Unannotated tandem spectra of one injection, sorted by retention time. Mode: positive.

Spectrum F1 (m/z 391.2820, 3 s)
'71.100' '11'; '113.069' '28'; '148.955' '92'; '166.977' '23'; '260.955' '21'; '279.080' '100'; '373.361' '5'

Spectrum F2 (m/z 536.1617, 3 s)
'147.065' '5'; '149.044' '57'; '167.054' '13'; '221.083' '13'; '223.062' '11'; '225.041' '4'; '239.093' '5'; '281.049' '80'; '299.060' '100'; '326.964' '6'; '341.016' '9'; '344.974' '22'; '359.026' '15'; '415.034' '47'

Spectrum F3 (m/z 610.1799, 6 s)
'149.044' '16'; '167.054' '4'; '221.083' '30'; '239.093' '12'; '266.998' '4'; '281.050' '15'; '285.008' '30'; '299.060' '18'; '344.974' '4'; '355.068' '100'; '400.982' '10'; '415.034' '9'; '418.992' '6'

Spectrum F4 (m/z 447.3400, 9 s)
'141.069' '51'; '148.996' '10'; '289.080' '70'; '307.175' '29'; '307.972' '3'; '311.255' '3'; '342.250' '4'; '366.388' '4'; '384.315' '11'; '389.299' '3'; '402.273' '12'; '403.491' '3'; '405.468' '6'; '429.355' '23'; '431.030' '100'; '432.062' '4'

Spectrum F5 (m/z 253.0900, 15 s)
'97.021' '3'; '98.100' '3'; '109.109' '4'; '111.118' '4'; '113.080' '3'; '147.058' '6'; '155.169' '4'; '161.162' '4'; '175.113' '4'; '177.148' '7'; '179.207' '4'; '195.099' '19'; '195.827' '4'; '197.195' '9'; '210.010' '3'; '211.103' '13'; '221.143' '3'; '225.231' '5'; '235.212' '100'

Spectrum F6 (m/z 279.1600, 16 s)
'149.019' '25'; '167.131' '3'; '205.003' '100'; '238.071' '4'; '243.241' '4'; '261.136' '22'; '262.253' '4'

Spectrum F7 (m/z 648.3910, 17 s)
'184.148' '8'; '227.269' '7'; '241.100' '13'; '245.054' '6'; '267.201' '8'; '297.137' '8'; '309.329' '13'; '341.290' '16'; '361.145' '8'; '401.244' '6'; '415.331' '8'; '460.315' '16'; '463.566' '55'; '507.528' '10'; '518.438' '9'; '526.150' '7'; '526.871' '6'; '532.725' '9'; '542.311' '9'; '543.050' '14'; '549.508' '14'; '550.549' '28'; '551.185' '5'; '561.358' '16'; '563.293' '32'; '564.021' '13'; '567.466' '53'; '568.465' '9'; '571.549' '6'; '585.409' '100'; '586.298' '6'; '590.651' '8'; '604.764' '12'; '614.222' '7'; '630.247' '35'; '631.567' '36'

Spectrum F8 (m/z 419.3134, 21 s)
'85.088' '21'; '127.018' '71'; '149.041' '16'; '167.050' '3'; '170.077' '4'; '261.053' '4'; '265.297' '11'; '274.177' '7'; '275.079' '100'; '293.165' '52'; '337.247' '5'; '356.152' '9'; '358.996' '11'; '360.033' '9'; '374.192' '12'; '375.097' '4'; '376.201' '5'; '377.358' '4'; '377.976' '3'; '383.231' '5'; '383.998' '5'; '401.304' '7'; '402.120' '10'

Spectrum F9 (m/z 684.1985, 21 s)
'149.044' '28'; '167.054' '6'; '221.083' '39'; '223.062' '6'; '225.041' '27'; '239.093' '22'; '266.998' '4'; '281.050' '11'; '285.007' '22'; '299.059' '15'; '341.016' '69'; '355.068' '61'; '359.026' '100'; '400.984' '9'; '415.028' '3'; '418.990' '8'; '429.087' '32'; '474.998' '6'

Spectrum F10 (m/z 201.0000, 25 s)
'100.956' '11'; '115.980' '8'; '118.967' '21'; '125.972' '4'; '133.990' '10'; '136.953' '8'; '139.987' '3'; '140.995' '3'; '142.003' '14'; '157.026' '23'; '159.005' '12'; '159.969' '100'; '160.012' '9'; '173.992' '4'; '177.979' '31'; '185.032' '3'

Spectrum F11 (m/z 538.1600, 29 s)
'147.063' '6'; '149.044' '83'; '150.042' '9'; '151.041' '22'; '157.059' '4'; '167.055' '17'; '221.083' '13'; '223.063' '10'; '224.061' '4'; '225.053' '6'; '239.095' '6'; '250.174' '4'; '281.049' '60'; '282.050' '28'; '283.047' '75'; '299.060' '90'; '300.061' '30'; '301.057' '100'; '328.961' '10'; '341.012' '9'; '343.013' '13'; '344.974' '13'; '345.971' '9'; '346.972' '29'; '359.027' '5'; '361.024' '16'; '372.406' '4'; '415.031' '13'; '416.035' '12'; '417.032' '81'; '419.849' '6'; '433.408' '3'; '446.904' '4'; '478.865' '6'; '505.107' '5'; '522.748' '4'

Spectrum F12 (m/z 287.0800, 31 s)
'177.066' '100'; '205.047' '12'; '227.029' '3'; '287.079' '68'

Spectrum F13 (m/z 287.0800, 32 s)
'177.019' '100'; '205.123' '9'; '225.031' '7'; '227.043' '25'; '245.162' '5'; '246.171' '4'; '269.178' '18'; '270.196' '12'

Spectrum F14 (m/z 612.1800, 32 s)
'149.044' '19'; '151.041' '4'; '167.055' '5'; '174.800' '4'; '207.864' '3'; '221.083' '25'; '222.084' '6'; '223.080' '11'; '239.093' '10'; '240.096' '3'; '241.090' '7'; '281.050' '10'; '282.052' '5'; '283.047' '7'; '285.008' '24'; '286.009' '11'; '287.005' '20'; '299.059' '20'; '300.058' '8'; '301.057' '11'; '346.973' '5'; '355.068' '58'; '356.069' '37'; '357.066' '100'; '394.090' '3'; '401.979' '6'; '402.980' '14'; '417.030' '12'; '420.992' '8'; '479.400' '3'; '504.931' '3'; '516.729' '3'; '544.732' '3'; '575.797' '3'

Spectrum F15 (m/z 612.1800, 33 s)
'221.106' '5'; '268.134' '3'; '281.060' '3'; '283.065' '5'; '355.043' '64'; '356.029' '42'; '357.019' '100'; '373.084' '5'; '490.974' '3'; '579.203' '12'; '594.299' '3'; '595.239' '5'

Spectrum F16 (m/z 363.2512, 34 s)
'99.133' '26'; '144.119' '3'; '149.004' '21'; '205.125' '9'; '247.001' '100'; '265.111' '27'; '303.044' '6'; '318.889' '4'; '321.916' '5'; '327.045' '3'; '345.041' '35'; '346.068' '11'

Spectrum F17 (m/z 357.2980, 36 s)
'113.010' '16'; '115.031' '38'; '133.053' '24'; '227.161' '24'; '245.119' '100'; '254.197' '3'; '257.130' '4'; '267.253' '3'; '278.147' '3'; '294.277' '3'; '296.973' '4'; '299.178' '4'; '301.152' '3'; '312.284' '17'; '315.822' '20'; '321.174' '7'; '339.222' '12'; '340.159' '8'

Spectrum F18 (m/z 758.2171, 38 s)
'98.963' '5'; '149.044' '73'; '167.054' '16'; '169.186' '6'; '221.082' '43'; '225.041' '29'; '239.094' '18'; '242.036' '6'; '281.049' '86'; '285.008' '24'; '299.060' '100'; '328.012' '6'; '341.017' '46'; '344.972' '22'; '350.797' '7'; '355.067' '41'; '359.026' '71'; '411.242' '7'; '415.034' '59'; '423.866' '6'; '429.085' '20'; '669.818' '6'

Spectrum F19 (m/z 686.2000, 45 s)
'221.069' '3'; '281.074' '3'; '341.042' '11'; '342.188' '8'; '343.029' '11'; '355.104' '19'; '356.094' '6'; '357.065' '7'; '371.259' '3'; '429.110' '35'; '430.079' '34'; '431.047' '100'; '431.689' '3'; '653.213' '3'; '667.743' '4'; '669.424' '5'

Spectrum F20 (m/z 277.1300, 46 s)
'157.066' '8'; '160.039' '6'; '161.186' '4'; '164.968' '5'; '167.132' '4'; '181.117' '3'; '189.986' '4'; '197.084' '4'; '202.952' '100'; '205.115' '7'; '206.046' '8'; '213.147' '6'; '217.142' '10'; '221.231' '3'; '231.088' '23'; '232.123' '8'; '233.112' '12'; '234.054' '3'; '235.095' '10'; '235.896' '15'; '236.905' '7'; '259.131' '33'; '260.080' '13'

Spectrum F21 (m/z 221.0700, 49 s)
'109.107' '5'; '123.107' '13'; '133.115' '9'; '150.129' '6'; '151.185' '8'; '160.963' '35'; '161.861' '11'; '163.210' '7'; '175.155' '5'; '175.979' '19'; '179.073' '18'; '179.887' '40'; '203.169' '100'; '204.159' '20'

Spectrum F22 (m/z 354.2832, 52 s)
'103.081' '100'; '140.978' '3'; '175.043' '84'; '255.045' '4'; '267.060' '9'; '291.271' '4'; '294.116' '4'; '295.285' '4'; '309.196' '11'; '312.903' '10'; '313.895' '6'; '319.167' '7'; '336.267' '21'; '337.165' '54'

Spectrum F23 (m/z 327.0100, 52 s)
'98.984' '100'; '174.991' '35'; '250.998' '6'

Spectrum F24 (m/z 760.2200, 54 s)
'265.006' '6'; '281.111' '100'; '282.114' '41'; '283.096' '53'; '298.151' '5'; '326.019' '6'; '341.078' '16'; '342.116' '18'; '343.061' '7'; '355.134' '15'; '356.146' '20'; '357.070' '16'; '371.154' '17'; '387.262' '8'; '396.293' '8'; '413.940' '5'; '417.114' '11'; '429.074' '32'; '430.179' '17'; '431.163' '58'; '445.177' '13'; '499.296' '5'; '503.193' '61'; '504.166' '54'; '505.186' '70'; '544.749' '6'; '575.618' '26'; '581.337' '8'; '620.125' '6'; '662.543' '9'; '711.855' '15'; '723.868' '6'; '739.902' '8'; '741.914' '14'; '742.659' '11'; '743.503' '13'

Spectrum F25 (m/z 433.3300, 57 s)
'98.984' '100'; '149.022' '6'; '208.952' '22'; '210.949' '27'; '320.917' '4'; '322.913' '4'

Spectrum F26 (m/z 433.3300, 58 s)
'98.920' '8'; '127.123' '14'; '141.115' '13'; '208.928' '11'; '211.000' '8'; '269.107' '4'; '275.153' '20'; '279.245' '7'; '289.283' '14'; '293.197' '9'; '307.178' '8'; '314.889' '3'; '318.843' '6'; '320.905' '100'; '321.955' '3'; '322.905' '60'; '323.975' '3'; '370.187' '6'; '370.998' '5'; '393.027' '3'; '397.101' '6'; '415.136' '19'; '416.237' '12'

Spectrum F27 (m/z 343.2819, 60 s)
'101.092' '13'; '119.040' '32'; '154.069' '5'; '175.141' '8'; '195.064' '6'; '200.160' '6'; '203.094' '19'; '209.166' '6'; '230.197' '10'; '231.170' '100'; '240.163' '51'; '241.233' '6'; '243.109' '35'; '243.847' '5'; '245.026' '4'; '249.046' '6'; '257.264' '4'; '269.160' '6'; '277.259' '16'; '280.109' '15'; '281.262' '12'; '281.900' '11'; '283.055' '11'; '284.082' '8'; '284.984' '18'; '285.921' '8'; '298.124' '34'; '298.823' '12'; '301.165' '16'; '301.891' '10'; '302.884' '8'; '315.240' '21'; '322.267' '14'; '325.169' '80'; '326.159' '7'; '327.111' '11'

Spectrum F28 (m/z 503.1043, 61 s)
'149.000' '6'; '154.041' '4'; '197.045' '3'; '221.105' '9'; '223.040' '3'; '281.068' '100'; '291.953' '4'; '299.161' '6'; '322.163' '6'; '363.267' '8'; '374.034' '5'; '380.354' '5'; '389.330' '8'; '391.097' '5'; '414.962' '21'; '419.005' '4'; '422.339' '16'; '424.278' '3'; '425.115' '9'; '426.839' '4'; '436.917' '3'; '440.423' '15'; '441.089' '4'; '442.966' '17'; '447.240' '5'; '453.844' '3'; '454.905' '3'; '457.797' '11'; '460.674' '4'; '461.889' '6'; '467.078' '4'; '467.787' '5'; '485.116' '37'; '486.301' '45'

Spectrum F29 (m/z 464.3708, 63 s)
'153.075' '4'; '171.046' '5'; '197.030' '3'; '274.252' '4'; '283.042' '6'; '289.265' '4'; '364.857' '3'; '366.420' '3'; '384.237' '5'; '391.215' '4'; '401.213' '20'; '402.029' '4'; '404.112' '4'; '416.825' '5'; '419.303' '91'; '420.026' '3'; '423.094' '5'; '424.408' '6'; '446.225' '35'; '447.161' '100'

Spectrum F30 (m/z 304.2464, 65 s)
'107.939' '7'; '111.112' '5'; '113.136' '8'; '128.091' '3'; '143.997' '3'; '163.993' '4'; '183.216' '4'; '185.226' '11'; '192.138' '5'; '194.014' '4'; '207.175' '4'; '213.159' '4'; '215.268' '9'; '218.073' '5'; '219.212' '4'; '225.994' '5'; '230.246' '6'; '234.049' '16'; '235.982' '5'; '237.135' '5'; '241.211' '19'; '241.948' '5'; '244.059' '30'; '247.137' '7'; '258.142' '19'; '259.102' '45'; '259.908' '15'; '262.935' '32'; '263.897' '11'; '268.203' '15'; '269.077' '24'; '273.875' '4'; '286.209' '31'; '287.181' '100'; '289.018' '9'; '291.705' '8'

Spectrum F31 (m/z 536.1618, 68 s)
'147.065' '3'; '149.044' '56'; '167.054' '13'; '221.083' '11'; '223.062' '11'; '225.042' '5'; '239.093' '6'; '281.050' '80'; '299.060' '100'; '326.964' '7'; '341.016' '10'; '344.974' '23'; '359.026' '16'; '415.034' '46'

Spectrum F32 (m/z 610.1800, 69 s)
'149.044' '18'; '167.054' '4'; '221.083' '27'; '225.041' '3'; '239.093' '15'; '266.997' '5'; '281.050' '16'; '285.008' '29'; '299.060' '19'; '344.974' '6'; '355.068' '100'; '400.983' '12'; '415.034' '10'; '418.994' '6'

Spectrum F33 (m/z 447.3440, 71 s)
'141.123' '68'; '149.041' '10'; '167.003' '3'; '289.148' '100'; '307.240' '31'; '345.238' '3'; '384.163' '5'; '429.496' '6'; '431.009' '67'

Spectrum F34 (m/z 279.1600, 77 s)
'149.040' '27'; '167.012' '6'; '205.021' '100'; '222.954' '4'; '236.947' '6'; '237.935' '6'; '243.190' '3'; '251.099' '3'; '261.199' '23'

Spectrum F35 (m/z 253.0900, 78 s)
'121.050' '5'; '139.045' '4'; '147.100' '4'; '151.139' '9'; '153.175' '4'; '174.968' '4'; '176.958' '5'; '193.092' '10'; '194.973' '28'; '197.110' '9'; '207.134' '11'; '211.004' '12'; '217.120' '37'; '225.195' '3'; '235.165' '100'

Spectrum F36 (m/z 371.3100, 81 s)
'111.023' '5'; '128.995' '22'; '147.041' '26'; '194.937' '7'; '241.041' '38'; '258.219' '4'; '259.143' '100'; '268.303' '6'; '294.937' '4'; '311.107' '5'; '326.278' '5'; '328.975' '29'; '353.095' '15'; '355.113' '26'

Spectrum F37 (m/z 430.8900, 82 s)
'209.004' '15'; '210.938' '5'; '318.965' '48'; '320.919' '100'; '341.017' '15'; '342.036' '21'; '342.996' '36'; '367.272' '13'; '368.217' '4'; '371.081' '4'; '385.322' '12'; '386.320' '9'; '389.831' '4'; '413.154' '11'

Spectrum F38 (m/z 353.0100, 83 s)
'101.106' '5'; '123.124' '4'; '127.033' '3'; '142.980' '3'; '151.199' '10'; '161.068' '7'; '165.102' '6'; '179.165' '4'; '185.229' '4'; '191.230' '6'; '204.231' '3'; '207.223' '6'; '251.180' '3'; '252.895' '4'; '266.986' '3'; '275.327' '9'; '276.274' '4'; '278.312' '6'; '279.284' '6'; '290.032' '14'; '292.275' '4'; '293.350' '8'; '294.349' '4'; '295.242' '6'; '307.250' '5'; '308.212' '14'; '312.101' '4'; '315.170' '5'; '317.292' '23'; '322.936' '3'; '335.159' '100'; '336.197' '17'; '344.872' '6'

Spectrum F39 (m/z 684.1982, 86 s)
'149.044' '27'; '167.055' '7'; '221.083' '33'; '223.063' '5'; '225.041' '31'; '239.093' '19'; '281.049' '12'; '285.008' '26'; '295.100' '3'; '299.060' '15'; '341.015' '61'; '355.067' '63'; '359.026' '100'; '400.981' '10'; '418.990' '5'; '429.086' '35'; '474.996' '5'

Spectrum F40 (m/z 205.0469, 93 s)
'109.073' '7'; '159.089' '6'; '163.109' '17'; '163.952' '100'; '173.089' '11'; '177.148' '16'; '178.157' '3'; '188.147' '17'; '194.179' '6'

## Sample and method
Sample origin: Mus musculus
MS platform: LTQ Orbitrap Velos
Study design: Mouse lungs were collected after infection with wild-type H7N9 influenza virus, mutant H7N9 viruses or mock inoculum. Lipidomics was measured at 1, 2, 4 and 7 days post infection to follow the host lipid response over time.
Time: 1 days
Material: lung
Method: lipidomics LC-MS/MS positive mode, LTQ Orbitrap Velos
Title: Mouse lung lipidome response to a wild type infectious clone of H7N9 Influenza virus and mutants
